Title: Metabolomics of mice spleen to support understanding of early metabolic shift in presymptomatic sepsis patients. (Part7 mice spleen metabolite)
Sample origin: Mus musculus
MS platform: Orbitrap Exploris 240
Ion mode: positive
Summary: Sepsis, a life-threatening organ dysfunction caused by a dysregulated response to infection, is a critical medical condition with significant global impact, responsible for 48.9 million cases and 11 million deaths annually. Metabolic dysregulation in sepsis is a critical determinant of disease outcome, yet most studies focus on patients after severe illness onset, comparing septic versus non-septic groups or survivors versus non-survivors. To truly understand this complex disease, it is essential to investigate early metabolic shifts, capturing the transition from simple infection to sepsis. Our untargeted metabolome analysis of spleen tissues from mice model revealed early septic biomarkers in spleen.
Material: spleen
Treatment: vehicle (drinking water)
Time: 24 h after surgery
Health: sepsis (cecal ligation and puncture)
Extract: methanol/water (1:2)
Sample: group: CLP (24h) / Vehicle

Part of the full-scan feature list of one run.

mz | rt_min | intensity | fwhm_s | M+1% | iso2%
365.218 | 6.03 | 5.7e5 | 3 | - | -
521.553 | 6.03 | 5.0e5 | 2 | - | -
616.667 | 6.03 | 4.6e5 | 3 | - | -
450.215 | 6.03 | 3.7e5 | 3 | - | -
521.803 | 6.03 | 3.5e5 | 2 | - | -
324.190 | 6.03 | 3.2e5 | 3 | - | -
187.108 | 6.03 | 2.5e5 | 8 | - | -
617.336 | 6.03 | 2.4e5 | 3 | - | -
221.095 | 6.04 | 7.1e5 | 3 | - | -
293.117 | 6.04 | 6.5e5 | 3 | - | -
345.213 | 6.04 | 6.5e5 | 4 | - | -
391.730 | 6.04 | 4.4e5 | 3 | - | -
581.869 | 6.04 | 4.2e5 | 3 | - | -
373.244 | 6.04 | 3.5e5 | 3 | - | -
534.320 | 6.04 | 3.3e5 | 3 | - | -
744.087 | 6.04 | 3.1e5 | 3 | - | -
104.053 | 6.05 | 1.2e6 | 3 | - | -
296.158 | 6.05 | 1.1e6 | 3 | - | -
654.357 | 6.05 | 7.7e5 | 3 | - | -
310.140 | 6.05 | 6.8e5 | 3 | - | -
452.285 | 6.05 | 3.8e5 | 3 | - | -
488.320 | 6.05 | 3.0e5 | 3 | - | -
398.719 | 6.05 | 2.4e5 | 5 | - | -
368.229 | 6.05 | 2.3e5 | 3 | - | -
410.227 | 6.06 | 1.8e6 | 3 | 42 | -
257.093 | 6.06 | 1.8e6 | 3 | - | -
292.133 | 6.06 | 1.7e6 | 3 | - | -
681.404 | 6.06 | 1.2e6 | 3 | 36 | -
116.071 | 6.06 | 8.6e5 | 17 | - | -
596.774 | 6.06 | 8.6e5 | 3 | 81 | -
641.361 | 6.06 | 8.5e5 | 3 | - | -
218.085 | 6.06 | 8.2e5 | 3 | - | -
456.767 | 6.06 | 7.7e5 | 3 | 49 | -
652.367 | 6.06 | 6.2e5 | 3 | 101 | -
499.785 | 6.06 | 6.1e5 | 3 | 53 | -
629.368 | 6.06 | 5.7e5 | 3 | 64 | -
282.120 | 6.06 | 5.2e5 | 3 | - | -
189.106 | 6.06 | 5.1e5 | 3 | - | -
416.231 | 6.06 | 3.2e5 | 4 | - | -
436.218 | 6.06 | 3.2e5 | 3 | - | -
541.299 | 6.06 | 3.0e5 | 3 | - | -
377.714 | 6.06 | 3.0e5 | 3 | - | -
621.043 | 6.06 | 2.6e5 | 4 | 125 | -
275.100 | 6.07 | 1.8e6 | 3 | - | -
633.359 | 6.07 | 1.5e6 | 3 | 91 | -
516.777 | 6.07 | 1.5e6 | 3 | 62 | -
491.260 | 6.07 | 1.4e6 | 2 | 23 | -
260.161 | 6.07 | 1.1e6 | 3 | - | -
350.171 | 6.07 | 1.0e6 | 4 | 18 | -
166.086 | 6.07 | 8.4e5 | 3 | - | -
606.877 | 6.07 | 7.7e5 | 3 | 76 | -
292.171 | 6.07 | 7.1e5 | 3 | - | -
817.946 | 6.07 | 4.8e5 | 3 | 129 | -
490.743 | 6.07 | 4.1e5 | 3 | - | -
402.235 | 6.07 | 4.0e5 | 3 | - | -
694.377 | 6.07 | 3.9e5 | 3 | 59 | -
583.335 | 6.07 | 3.8e5 | 3 | - | -
242.150 | 6.07 | 3.7e5 | 3 | - | -
686.360 | 6.07 | 3.7e5 | 3 | 70 | -
189.123 | 6.07 | 3.6e5 | 3 | - | -
376.724 | 6.07 | 3.3e5 | 3 | 47 | -
700.069 | 6.08 | 2.2e6 | 5 | 90 | -
302.111 | 6.08 | 2.1e6 | 3 | - | -
543.387 | 6.08 | 1.9e6 | 3 | - | -
263.103 | 6.08 | 1.1e6 | 3 | - | -
638.031 | 6.08 | 9.4e5 | 3 | 108 | -
675.727 | 6.08 | 9.1e5 | 2 | 77 | -
407.265 | 6.08 | 7.2e5 | 3 | 32 | -
435.271 | 6.08 | 6.7e5 | 3 | - | -
413.239 | 6.08 | 6.2e5 | 3 | - | -
657.038 | 6.08 | 4.9e5 | 3 | 94 | -
344.181 | 6.08 | 3.3e5 | 3 | - | -
507.298 | 6.08 | 2.9e5 | 3 | - | -
135.102 | 6.08 | 2.8e5 | 6 | - | -
580.683 | 6.08 | 2.6e5 | 3 | 95 | -
387.224 | 6.08 | 2.3e5 | 4 | - | -
300.199 | 6.09 | 9.4e5 | 3 | 39 | -
743.373 | 6.09 | 7.6e5 | 3 | - | -
371.229 | 6.09 | 7.6e5 | 4 | 19 | -
347.208 | 6.09 | 6.9e5 | 3 | - | -
584.304 | 6.09 | 4.1e5 | 3 | - | -
464.303 | 6.09 | 3.8e5 | 3 | - | -
430.266 | 6.09 | 3.3e5 | 3 | - | -
318.202 | 6.09 | 2.9e5 | 3 | - | -
420.911 | 6.10 | 2.0e6 | 3 | 60 | -
378.202 | 6.10 | 1.5e6 | 6 | 18 | -
599.391 | 6.10 | 9.4e5 | 4 | 34 | -
603.574 | 6.10 | 8.1e5 | 3 | - | -
419.251 | 6.10 | 7.9e5 | 3 | - | -
804.095 | 6.10 | 6.7e5 | 3 | 107 | -
758.407 | 6.10 | 6.6e5 | 2 | 107 | -
532.254 | 6.10 | 6.4e5 | 3 | 54 | -
314.207 | 6.10 | 6.4e5 | 5 | - | -
318.148 | 6.10 | 5.9e5 | 3 | - | -
603.323 | 6.10 | 5.6e5 | 3 | 81 | -
279.080 | 6.10 | 4.8e5 | 4 | - | -
613.800 | 6.10 | 3.6e5 | 3 | - | -
405.727 | 6.10 | 3.0e5 | 3 | - | -
416.251 | 6.10 | 2.6e5 | 3 | - | -
400.184 | 6.10 | 2.6e5 | 4 | - | -
604.075 | 6.10 | 2.6e5 | 3 | - | -
506.297 | 6.10 | 2.5e5 | 4 | - | -
359.265 | 6.11 | 2.3e6 | 5 | 18 | -
630.863 | 6.11 | 2.1e6 | 3 | 73 | -
213.160 | 6.11 | 1.9e6 | 3 | - | -
354.200 | 6.11 | 1.9e6 | 3 | - | -
277.118 | 6.11 | 6.2e5 | 3 | - | -
316.127 | 6.11 | 4.8e5 | 3 | - | -
560.366 | 6.11 | 4.4e5 | 3 | - | -
545.623 | 6.11 | 4.0e5 | 3 | 84 | -
185.165 | 6.11 | 3.4e5 | 5 | - | -
498.742 | 6.11 | 3.1e5 | 4 | - | -
724.078 | 6.11 | 2.8e5 | 3 | - | -
435.225 | 6.11 | 2.7e5 | 3 | - | -
388.254 | 6.11 | 2.5e5 | 3 | - | -
223.108 | 6.13 | 2.3e6 | 3 | - | -
699.405 | 6.13 | 1.6e6 | 3 | 115 | -
261.145 | 6.13 | 1.4e6 | 3 | - | -
525.057 | 6.13 | 9.6e5 | 3 | - | -
524.806 | 6.13 | 9.2e5 | 3 | 57 | -
313.187 | 6.13 | 7.5e5 | 3 | - | -
375.214 | 6.13 | 6.8e5 | 3 | - | -
892.518 | 6.13 | 6.1e5 | 3 | - | -
892.718 | 6.13 | 5.7e5 | 3 | - | -
625.367 | 6.13 | 5.1e5 | 5 | - | -
487.324 | 6.13 | 5.1e5 | 3 | - | -
892.317 | 6.13 | 4.5e5 | 4 | - | -
322.176 | 6.13 | 4.5e5 | 3 | - | -
743.933 | 6.13 | 4.5e5 | 3 | - | -
676.358 | 6.13 | 4.2e5 | 3 | 89 | -
743.765 | 6.13 | 3.9e5 | 3 | 101 | -
892.918 | 6.13 | 3.8e5 | 3 | - | -
113.096 | 6.13 | 2.3e5 | 5 | - | -
310.140 | 6.14 | 1.2e6 | 3 | - | -
666.383 | 6.14 | 1.1e6 | 3 | 97 | -
225.121 | 6.14 | 7.7e5 | 4 | - | -
69.070 | 6.14 | 4.4e5 | 3 | - | -
502.289 | 6.14 | 4.4e5 | 3 | - | -
515.330 | 6.14 | 4.2e5 | 4 | - | -
902.518 | 6.14 | 4.2e5 | 4 | - | -
171.113 | 6.14 | 3.2e5 | 5 | - | -
551.804 | 6.14 | 2.9e5 | 4 | 78 | -
396.213 | 6.14 | 2.5e5 | 3 | - | -
159.065 | 6.15 | 2.5e6 | 4 | 9 | -
414.236 | 6.15 | 1.8e6 | 3 | 58 | -
276.134 | 6.15 | 1.6e6 | 3 | 15 | -
640.839 | 6.15 | 1.6e6 | 3 | 61 | -
284.101 | 6.15 | 1.4e6 | 3 | - | -
507.244 | 6.15 | 1.2e6 | 3 | 61 | -
185.071 | 6.15 | 1.1e6 | 3 | - | -
132.102 | 6.15 | 1.0e6 | 4 | - | -
283.176 | 6.15 | 8.0e5 | 3 | - | -
247.129 | 6.15 | 6.2e5 | 3 | - | -
314.181 | 6.15 | 5.0e5 | 2 | - | -
463.746 | 6.15 | 4.4e5 | 3 | - | -
902.717 | 6.15 | 3.3e5 | 3 | - | -
419.243 | 6.15 | 3.1e5 | 3 | - | -
593.330 | 6.15 | 3.0e5 | 4 | - | -
359.229 | 6.15 | 2.9e5 | 3 | - | -
407.230 | 6.15 | 2.5e5 | 3 | - | -
295.165 | 6.16 | 2.4e6 | 3 | 16 | -
227.079 | 6.16 | 1.1e6 | 3 | - | -
461.334 | 6.16 | 1.0e6 | 3 | 23 | -
159.092 | 6.16 | 8.9e5 | 3 | - | -
441.228 | 6.16 | 8.6e5 | 3 | - | -
580.335 | 6.16 | 8.2e5 | 3 | - | -
331.198 | 6.16 | 7.9e5 | 3 | - | -
474.743 | 6.16 | 7.7e5 | 3 | 46 | -
492.281 | 6.16 | 7.7e5 | 3 | - | -
613.298 | 6.16 | 6.1e5 | 3 | - | -
602.333 | 6.16 | 5.8e5 | 3 | - | -
415.303 | 6.16 | 5.7e5 | 3 | - | -
483.315 | 6.16 | 5.0e5 | 3 | - | -
390.143 | 6.16 | 3.9e5 | 3 | - | -
459.318 | 6.16 | 3.8e5 | 3 | - | -
305.022 | 6.16 | 3.7e5 | 3 | - | -
916.932 | 6.16 | 3.0e5 | 3 | - | -
317.182 | 6.16 | 2.9e5 | 4 | - | -
916.528 | 6.16 | 2.5e5 | 5 | - | -
502.322 | 6.16 | 2.5e5 | 3 | - | -
661.336 | 6.16 | 2.4e5 | 3 | - | -
401.239 | 6.16 | 2.3e5 | 3 | - | -
714.451 | 6.17 | 2.6e6 | 3 | 39 | -
566.568 | 6.17 | 2.5e6 | 3 | - | -
580.823 | 6.17 | 1.8e6 | 3 | - | -
773.762 | 6.17 | 1.8e6 | 3 | 128 | -
253.152 | 6.17 | 1.3e6 | 3 | - | -
580.573 | 6.17 | 1.3e6 | 3 | 64 | -
373.245 | 6.17 | 7.1e5 | 5 | - | -
357.729 | 6.17 | 7.1e5 | 3 | - | -
130.086 | 6.17 | 7.0e5 | 3 | - | -
368.229 | 6.17 | 6.5e5 | 3 | - | -
72.081 | 6.17 | 5.4e5 | 3 | - | -
251.137 | 6.17 | 5.0e5 | 12 | - | -
736.433 | 6.17 | 3.9e5 | 3 | - | -
477.328 | 6.17 | 3.6e5 | 3 | - | -
671.350 | 6.17 | 2.5e5 | 3 | - | -
566.318 | 6.18 | 2.0e6 | 3 | 83 | -
324.155 | 6.18 | 1.5e6 | 3 | - | -
570.072 | 6.18 | 1.0e6 | 3 | - | -
421.285 | 6.18 | 9.5e5 | 3 | - | -
117.055 | 6.18 | 9.5e5 | 4 | - | -
358.198 | 6.18 | 8.9e5 | 2 | - | -
393.248 | 6.18 | 8.4e5 | 3 | - | -
290.171 | 6.18 | 8.3e5 | 3 | - | -
392.714 | 6.18 | 7.9e5 | 3 | - | -
312.153 | 6.18 | 7.2e5 | 3 | - | -
455.240 | 6.18 | 7.2e5 | 3 | - | -
174.058 | 6.18 | 6.9e5 | 3 | - | -
269.147 | 6.18 | 6.7e5 | 2 | - | -
759.426 | 6.18 | 6.2e5 | 3 | 137 | -
778.768 | 6.18 | 4.9e5 | 3 | - | -
507.267 | 6.18 | 4.6e5 | 3 | 70 | -
408.722 | 6.18 | 3.9e5 | 3 | - | -
584.077 | 6.18 | 3.6e5 | 3 | - | -
638.372 | 6.18 | 3.4e5 | 2 | - | -
456.743 | 6.18 | 2.5e5 | 3 | - | -
259.105 | 6.19 | 1.9e6 | 3 | - | -
192.069 | 6.19 | 1.8e6 | 3 | - | -
144.066 | 6.19 | 1.3e6 | 3 | - | -
426.235 | 6.19 | 1.2e6 | 3 | 46 | -
473.240 | 6.19 | 9.8e5 | 3 | - | -
185.128 | 6.19 | 7.5e5 | 3 | - | -
648.025 | 6.19 | 6.8e5 | 3 | 132 | -
214.051 | 6.19 | 6.6e5 | 3 | - | -
414.214 | 6.19 | 6.2e5 | 3 | 27 | -
120.081 | 6.19 | 6.1e5 | 5 | - | -
498.241 | 6.19 | 5.3e5 | 6 | - | -
150.058 | 6.19 | 5.2e5 | 6 | - | -
191.118 | 6.19 | 4.7e5 | 2 | - | -
906.496 | 6.19 | 3.7e5 | 3 | 192 | -
209.138 | 6.19 | 3.5e5 | 3 | - | -
451.217 | 6.19 | 2.6e5 | 5 | - | -
446.232 | 6.20 | 2.2e6 | 3 | 39 | -
289.116 | 6.20 | 2.1e6 | 3 | 14 | -
316.127 | 6.20 | 1.5e6 | 3 | - | -
401.203 | 6.20 | 1.1e6 | 3 | - | -
649.346 | 6.20 | 9.5e5 | 3 | 124 | -
249.123 | 6.20 | 6.0e5 | 3 | - | -
375.224 | 6.20 | 3.8e5 | 5 | - | -
974.018 | 6.20 | 3.1e5 | 3 | - | -
430.303 | 6.20 | 2.6e5 | 3 | - | -
379.877 | 6.21 | 1.8e6 | 3 | 49 | -
243.134 | 6.21 | 1.4e6 | 3 | - | -
431.706 | 6.21 | 1.1e6 | 3 | 36 | -
261.145 | 6.21 | 1.0e6 | 3 | - | -
402.235 | 6.21 | 9.7e5 | 3 | - | -
168.099 | 6.21 | 7.8e5 | 3 | - | -
472.324 | 6.21 | 7.8e5 | 3 | - | -
572.312 | 6.21 | 7.3e5 | 2 | 48 | -
424.217 | 6.21 | 6.7e5 | 3 | - | -
450.234 | 6.21 | 6.5e5 | 3 | - | -
752.454 | 6.21 | 6.3e5 | 3 | 94 | -
580.303 | 6.21 | 5.7e5 | 3 | - | -
452.790 | 6.21 | 4.9e5 | 2 | - | -
704.823 | 6.21 | 4.8e5 | 2 | - | -
499.324 | 6.21 | 4.1e5 | 3 | - | -
596.271 | 6.21 | 3.2e5 | 3 | - | -
318.166 | 6.21 | 3.0e5 | 3 | - | -
501.972 | 6.22 | 2.1e6 | 3 | 74 | -
599.390 | 6.22 | 1.5e6 | 3 | 32 | -
534.290 | 6.22 | 1.4e6 | 3 | 73 | -
800.931 | 6.22 | 1.1e6 | 3 | 94 | -
304.187 | 6.22 | 9.0e5 | 4 | - | -
749.383 | 6.22 | 5.3e5 | 3 | - | -
326.169 | 6.22 | 5.0e5 | 4 | - | -
387.296 | 6.22 | 4.9e5 | 8 | - | -
669.304 | 6.22 | 4.8e5 | 3 | - | -
300.700 | 6.22 | 4.5e5 | 3 | - | -
613.583 | 6.22 | 4.2e5 | 3 | - | -
394.197 | 6.22 | 4.0e5 | 3 | - | -
357.213 | 6.22 | 3.1e5 | 11 | - | -
374.238 | 6.22 | 2.6e5 | 3 | - | -
135.102 | 6.22 | 2.6e5 | 3 | - | -
763.082 | 6.24 | 1.4e6 | 3 | 129 | -
572.813 | 6.24 | 1.2e6 | 4 | - | -
572.562 | 6.24 | 9.9e5 | 3 | 78 | -
308.197 | 6.24 | 8.7e5 | 3 | - | -
389.240 | 6.24 | 4.5e5 | 3 | - | -
792.406 | 6.24 | 3.8e5 | 3 | - | -
456.268 | 6.24 | 3.5e5 | 3 | - | -
526.288 | 6.24 | 3.0e5 | 3 | - | -
215.139 | 6.24 | 2.9e5 | 4 | - | -
338.171 | 6.24 | 2.7e5 | 5 | - | -
685.273 | 6.24 | 2.4e5 | 3 | - | -
613.333 | 6.24 | 2.3e5 | 4 | - | -
553.822 | 6.25 | 2.0e6 | 3 | 39 | -
553.572 | 6.25 | 1.7e6 | 3 | 86 | -
500.356 | 6.25 | 1.6e6 | 3 | - | -
745.088 | 6.25 | 7.2e5 | 3 | - | -
507.724 | 6.25 | 5.9e5 | 3 | 76 | -
866.898 | 6.25 | 4.7e5 | 3 | - | -
867.100 | 6.25 | 4.7e5 | 3 | - | -
866.697 | 6.25 | 4.4e5 | 3 | - | -
867.300 | 6.25 | 3.4e5 | 3 | - | -
393.212 | 6.25 | 3.4e5 | 4 | - | -
725.663 | 6.25 | 3.1e5 | 3 | - | -
147.076 | 6.25 | 3.0e5 | 3 | - | -
642.881 | 6.25 | 2.6e5 | 3 | - | -
263.142 | 6.26 | 2.4e6 | 3 | - | -
261.127 | 6.26 | 2.1e6 | 3 | - | -
625.788 | 6.26 | 1.1e6 | 3 | 60 | -
314.208 | 6.26 | 1.0e6 | 3 | - | -
239.137 | 6.26 | 8.6e5 | 3 | - | -
485.772 | 6.26 | 8.4e5 | 3 | 52 | -
343.198 | 6.26 | 8.1e5 | 4 | - | -
332.218 | 6.26 | 7.8e5 | 3 | - | -
641.756 | 6.26 | 7.4e5 | 3 | 55 | -
650.363 | 6.26 | 6.3e5 | 3 | 97 | -
417.528 | 6.26 | 6.2e5 | 3 | - | -
391.197 | 6.26 | 5.9e5 | 3 | - | -
525.555 | 6.26 | 5.4e5 | 2 | - | -
607.078 | 6.26 | 5.1e5 | 3 | - | -
371.229 | 6.26 | 5.0e5 | 3 | - | -
606.827 | 6.26 | 4.3e5 | 3 | 86 | -
416.756 | 6.26 | 4.0e5 | 4 | - | -
354.200 | 6.26 | 3.9e5 | 3 | - | -
365.180 | 6.26 | 3.7e5 | 3 | - | -
652.747 | 6.26 | 3.2e5 | 2 | - | -
725.915 | 6.26 | 3.0e5 | 4 | - | -
721.908 | 6.26 | 2.8e5 | 3 | 141 | -
604.831 | 6.27 | 2.1e6 | 3 | 70 | -
492.779 | 6.27 | 1.8e6 | 3 | 61 | -
408.686 | 6.27 | 1.5e6 | 3 | 46 | -
484.759 | 6.27 | 1.3e6 | 3 | 51 | -
296.158 | 6.27 | 1.3e6 | 3 | - | -
538.962 | 6.27 | 1.1e6 | 3 | 78 | -
185.128 | 6.27 | 1.1e6 | 3 | - | -
494.797 | 6.27 | 5.3e5 | 3 | - | -
523.293 | 6.27 | 5.3e5 | 3 | - | -
460.313 | 6.27 | 5.1e5 | 5 | - | -
593.339 | 6.27 | 4.2e5 | 5 | - | -
754.434 | 6.27 | 4.0e5 | 3 | - | -
541.804 | 6.27 | 3.1e5 | 3 | - | -
246.170 | 6.28 | 2.3e6 | 3 | - | -
762.091 | 6.28 | 1.7e6 | 3 | 137 | -
484.259 | 6.28 | 1.0e6 | 3 | - | -
761.439 | 6.28 | 9.3e5 | 3 | 137 | -
729.416 | 6.28 | 9.0e5 | 3 | - | -
297.144 | 6.28 | 8.2e5 | 3 | - | -
804.442 | 6.28 | 8.2e5 | 3 | 82 | -
470.782 | 6.28 | 7.5e5 | 3 | - | -
498.293 | 6.28 | 5.9e5 | 3 | - | -
520.252 | 6.28 | 5.8e5 | 3 | 109 | -
566.076 | 6.28 | 5.6e5 | 3 | - | -
705.077 | 6.28 | 5.5e5 | 3 | 76 | -
209.138 | 6.28 | 5.4e5 | 3 | - | -
527.282 | 6.28 | 5.3e5 | 4 | - | -
572.071 | 6.28 | 5.0e5 | 3 | - | -
780.373 | 6.28 | 4.0e5 | 3 | - | -
558.812 | 6.28 | 3.8e5 | 3 | - | -
565.825 | 6.28 | 3.8e5 | 3 | - | -
401.239 | 6.28 | 3.2e5 | 3 | - | -
891.110 | 6.28 | 3.2e5 | 3 | - | -
769.420 | 6.28 | 3.2e5 | 2 | - | -
796.751 | 6.28 | 2.6e5 | 3 | 148 | -
754.766 | 6.28 | 2.5e5 | 3 | - | -
574.319 | 6.28 | 2.4e5 | 4 | - | -
757.420 | 6.29 | 2.0e6 | 3 | 131 | -
643.300 | 6.29 | 1.2e6 | 3 | 81 | -
555.314 | 6.29 | 1.2e6 | 4 | - | -
496.573 | 6.29 | 9.1e5 | 2 | - | -
438.714 | 6.29 | 8.9e5 | 3 | - | -
548.634 | 6.29 | 7.8e5 | 3 | 70 | -
451.267 | 6.29 | 7.7e5 | 3 | - | -
568.567 | 6.29 | 7.6e5 | 3 | - | -
397.244 | 6.29 | 6.8e5 | 5 | - | -
641.856 | 6.29 | 5.7e5 | 3 | - | -
791.102 | 6.29 | 4.9e5 | 3 | 138 | -
423.260 | 6.29 | 4.9e5 | 4 | - | -
327.724 | 6.29 | 4.9e5 | 3 | - | -
641.603 | 6.29 | 4.7e5 | 3 | 107 | -
515.355 | 6.29 | 4.7e5 | 4 | - | -
686.374 | 6.29 | 4.5e5 | 3 | - | -
855.805 | 6.29 | 3.5e5 | 3 | - | -
761.364 | 6.30 | 1.9e6 | 3 | 81 | -
507.912 | 6.30 | 1.3e6 | 3 | 87 | -
527.355 | 6.30 | 1.0e6 | 3 | - | -
777.332 | 6.30 | 9.3e5 | 3 | 80 | -
561.320 | 6.30 | 9.2e5 | 3 | - | -
518.558 | 6.30 | 8.8e5 | 3 | - | -
72.081 | 6.30 | 8.3e5 | 3 | - | -
315.132 | 6.30 | 7.2e5 | 3 | - | -
744.355 | 6.30 | 6.7e5 | 3 | - | -
463.774 | 6.30 | 5.2e5 | 3 | - | -
742.766 | 6.30 | 5.0e5 | 3 | - | -
788.323 | 6.30 | 3.9e5 | 3 | - | -
227.175 | 6.30 | 3.7e5 | 5 | - | -
643.379 | 6.30 | 3.6e5 | 3 | - | -
324.190 | 6.31 | 1.7e6 | 3 | - | -
441.788 | 6.31 | 1.1e6 | 3 | 43 | -
658.690 | 6.31 | 1.0e6 | 3 | 118 | -
520.964 | 6.31 | 1.0e6 | 3 | 82 | -
430.303 | 6.31 | 6.4e5 | 3 | - | -
358.208 | 6.31 | 6.1e5 | 3 | - | -
403.714 | 6.31 | 5.8e5 | 3 | 41 | -
780.943 | 6.31 | 5.0e5 | 2 | - | -
566.328 | 6.31 | 4.3e5 | 5 | - | -
786.431 | 6.31 | 3.0e5 | 3 | 135 | -
359.229 | 6.31 | 2.5e5 | 4 | - | -
